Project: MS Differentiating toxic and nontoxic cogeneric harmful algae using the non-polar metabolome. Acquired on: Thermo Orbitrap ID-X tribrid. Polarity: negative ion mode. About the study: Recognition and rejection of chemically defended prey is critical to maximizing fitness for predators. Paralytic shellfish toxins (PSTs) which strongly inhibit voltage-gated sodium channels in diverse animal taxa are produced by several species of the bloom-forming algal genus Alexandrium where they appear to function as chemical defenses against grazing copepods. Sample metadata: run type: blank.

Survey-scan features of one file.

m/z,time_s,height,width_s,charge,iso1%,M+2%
295.001,698,6.5e4,36,-,-,-
605.887,698,5.6e4,83,-,-,-
696.783,698,4.6e4,3,-,-,-
523.002,698,4.6e4,7,-,-,-
240.991,698,4.0e4,8,-,-,-
617.024,699,5.9e4,62,-,-,-
671.090,699,5.8e4,142,-,-,-
193.087,699,5.4e4,27,-,-,-
783.834,700,4.5e4,3,-,-,-
555.497,700,5.2e4,3,-,-,-
170.987,700,4.0e4,40,-,-,-
236.979,701,5.2e4,78,-,-,-
319.002,701,4.5e4,8,-,-,-
371.014,701,4.4e4,26,-,-,-
986.794,701,1.1e5,57,-,-,-
1122.769,701,5.9e4,12,-,-,-
715.847,701,4.8e4,10,-,-,-
685.864,702,9.0e4,14,-,-,-
1190.757,702,5.8e4,8,-,-,-
583.001,702,5.5e4,7,-,-,-
230.987,702,5.3e4,6,-,-,-
262.995,702,5.0e4,8,-,-,-
647.014,702,4.7e4,9,-,-,-
487.020,702,1.1e5,3,-,-,-
437.023,702,1.1e5,3,-,-,-
204.989,702,1.0e5,4,-,-,-
465.018,702,8.6e4,5,-,-,-
451.039,702,8.5e4,2,-,-,-
483.009,702,7.6e4,6,-,-,-
583.038,702,7.2e4,9,-,-,-
683.032,702,7.1e4,2,-,-,-
501.036,702,7.0e4,4,-,-,-
561.036,702,6.8e4,5,-,-,-
597.017,702,6.7e4,7,-,-,-
565.011,702,6.5e4,4,-,-,-
449.023,702,6.5e4,4,-,-,-
725.043,702,6.4e4,13,-,-,-
543.047,702,6.3e4,4,-,-,-
339.008,702,6.2e4,3,-,-,-
529.011,702,6.0e4,8,-,-,-
